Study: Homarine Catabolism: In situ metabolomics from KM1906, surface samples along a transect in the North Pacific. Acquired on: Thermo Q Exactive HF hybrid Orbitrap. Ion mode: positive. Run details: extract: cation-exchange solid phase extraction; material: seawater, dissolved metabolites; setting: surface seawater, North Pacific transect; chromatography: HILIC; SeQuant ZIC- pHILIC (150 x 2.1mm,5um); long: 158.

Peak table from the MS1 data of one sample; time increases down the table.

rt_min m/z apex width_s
10.94 332.985 2.4e4 20
10.94 234.040 1.8e4 30
10.94 358.202 1.6e4 73
10.94 112.072 1.6e4 19
10.96 134.100 3.0e4 18
10.97 245.113 3.9e4 17
10.97 343.055 3.5e4 20
10.97 171.051 3.3e4 20
10.97 212.040 3.0e4 19
10.97 193.095 2.3e4 212
10.99 243.002 2.1e4 15
10.99 146.093 1.5e4 4
11.01 420.332 1.5e4 25
11.01 254.101 1.5e4 6
11.02 72.045 1.5e4 60
11.04 164.982 1.8e4 13
11.04 202.144 1.5e4 30
11.05 77.039 3.7e4 13
11.05 288.290 1.5e4 11
11.07 97.040 6.7e4 20
11.07 85.052 6.4e4 13
11.07 96.056 6.0e4 14
11.07 120.056 5.8e4 9
11.07 69.045 5.1e4 11
11.07 123.056 3.7e4 15
11.07 86.097 2.5e4 21
11.07 97.051 2.4e4 7
11.07 144.081 2.2e4 33
11.07 73.040 1.9e4 18
11.07 159.065 1.8e4 56
11.07 120.081 1.7e4 20
11.07 136.062 1.6e4 33
11.08 107.061 2.7e4 7
11.08 105.070 2.2e4 33
11.08 134.097 2.0e4 8
11.08 225.087 1.7e4 20
11.08 102.034 1.6e4 11
11.10 60.058 4.9e4 58
11.10 151.062 3.9e4 15
11.10 84.056 3.6e4 17
11.10 148.112 2.7e4 51
11.10 115.087 1.7e4 31
11.10 127.075 1.7e4 101
11.10 125.096 1.7e4 35
11.11 117.103 2.7e4 17
11.11 153.077 2.2e4 109
11.11 369.135 1.8e4 69
11.11 220.926 1.7e4 58
11.13 209.048 2.1e4 18
11.13 398.913 2.0e4 30
11.13 122.060 1.6e4 83
11.13 129.103 1.6e4 7
11.15 378.863 5.2e4 80
11.15 89.060 2.2e4 44
11.15 170.154 2.1e4 65
11.15 179.064 1.9e4 49
11.15 124.041 1.9e4 48
11.15 241.060 1.7e4 48
11.16 98.061 2.0e4 53
11.16 202.180 1.9e4 23
11.16 452.881 1.9e4 52
11.16 84.045 1.7e4 26
11.18 316.189 3.6e4 136
11.18 180.102 1.5e4 8
11.19 169.086 1.6e4 7
11.21 319.930 1.6e4 38
11.21 202.934 1.5e4 12
11.22 216.096 5.7e4 10
11.22 279.903 3.8e4 87
11.22 162.985 3.0e4 81
11.22 556.843 2.7e4 23
11.22 140.037 1.9e4 53
11.22 108.045 1.8e4 18
11.22 294.877 1.7e4 28
11.22 129.957 1.5e4 12
11.24 416.848 4.6e4 75
11.24 352.909 2.8e4 101
11.24 479.865 2.2e4 28
11.24 238.986 2.1e4 31
11.24 208.155 2.0e4 27
11.24 477.869 1.9e4 91
11.24 246.099 1.7e4 39
11.24 368.098 1.6e4 30
11.25 210.998 6.8e4 16
11.25 357.880 3.1e4 32
11.25 422.870 2.4e4 13
11.25 176.034 2.4e4 13
11.25 360.852 2.0e4 31
11.25 456.883 1.8e4 34
11.25 136.076 1.7e4 17
11.25 396.395 1.6e4 19
11.25 183.102 1.6e4 24
11.27 304.900 1.6e4 28
11.27 219.936 1.6e4 9
11.27 140.144 1.5e4 48
11.29 139.050 1.8e4 37
11.29 252.025 1.8e4 18
11.30 261.144 1.6e4 33
11.30 99.067 1.6e4 28
11.30 128.144 1.5e4 7
11.30 116.082 1.5e4 37
11.30 299.943 1.5e4 18
11.32 142.996 1.5e4 36
11.33 147.077 5.0e4 18
11.33 161.009 2.9e4 22
11.33 115.051 1.5e4 9
11.35 139.027 6.2e4 50
11.35 130.050 3.0e4 22
11.35 172.097 2.0e4 66
11.35 139.112 2.0e4 113
11.35 182.027 1.7e4 7
11.35 416.374 1.6e4 6
11.35 204.087 1.5e4 14
11.36 413.873 1.7e4 10
11.36 357.099 1.7e4 85
11.36 84.081 1.5e4 9
11.36 360.324 1.5e4 17
11.38 338.870 4.7e4 81
11.38 130.065 1.5e4 16
11.39 133.061 3.1e4 13
11.39 206.103 2.9e4 21
11.39 155.043 2.9e4 18
11.39 92.071 2.1e4 123
11.39 366.109 1.8e4 74
11.39 71.050 1.6e4 38
11.39 164.982 1.5e4 6
11.41 146.093 5.7e4 19
11.41 261.121 5.0e4 175
11.41 496.980 2.1e4 16
11.41 151.097 1.7e4 52
11.41 288.290 1.6e4 64
11.41 136.076 1.5e4 10
11.42 277.098 3.3e4 33
11.42 77.039 3.3e4 62
11.42 179.064 1.8e4 9
11.42 381.298 1.6e4 24
11.42 248.164 1.6e4 33
11.44 634.967 2.5e4 17
11.44 314.147 2.0e4 35
11.44 171.102 1.8e4 19
11.44 473.056 1.6e4 8
11.44 188.128 1.5e4 26
11.46 705.105 3.4e4 13
11.46 556.989 2.9e4 10
11.46 227.306 2.2e4 57
11.46 390.965 2.0e4 53
11.46 510.010 2.0e4 11
11.46 185.117 1.8e4 13
11.46 174.113 1.5e4 32
11.47 530.993 4.8e4 15
11.47 656.949 2.1e4 14
11.47 391.012 2.0e4 13
11.47 412.994 1.8e4 17
11.47 354.940 1.8e4 21
11.47 455.015 1.7e4 14
11.47 189.087 1.5e4 10
11.49 727.086 3.9e4 10
11.49 749.068 2.7e4 13
11.49 648.963 2.7e4 20
11.49 110.060 2.4e4 25
11.49 274.932 2.1e4 11
11.49 578.971 1.8e4 17
11.49 384.403 1.7e4 96
11.49 452.018 1.6e4 12
11.49 462.147 1.4e4 17
11.50 419.002 8.2e4 16
11.50 765.071 3.1e4 10
11.50 103.051 2.6e4 17
11.50 712.944 1.7e4 6
11.50 564.144 1.6e4 13
11.50 86.097 1.5e4 7
11.52 570.985 2.9e4 19
11.52 416.051 2.0e4 15
11.52 284.295 1.6e4 9
11.53 509.011 5.1e4 18
11.53 374.041 3.2e4 18
11.53 161.129 2.2e4 66
11.53 476.000 2.2e4 18
11.53 212.212 2.0e4 56
11.53 115.051 1.7e4 19
11.53 415.018 1.6e4 16
11.56 103.062 5.4e4 27
11.58 129.066 1.6e4 21
11.60 63.064 2.9e4 228
11.63 90.056 7.7e4 17
11.63 552.871 3.0e4 46
11.63 117.103 2.0e4 42
11.63 456.883 1.8e4 5
11.63 182.045 1.6e4 10
11.63 381.298 1.5e4 9
11.63 141.955 1.5e4 23
11.64 147.080 1.6e4 8
11.64 183.102 1.6e4 10
11.64 71.050 1.5e4 11
11.66 268.250 2.9e4 131
11.66 354.939 1.9e4 44
11.66 136.062 1.5e4 35
11.67 60.058 5.2e4 5
11.69 101.116 1.9e4 40
11.69 126.053 1.5e4 11
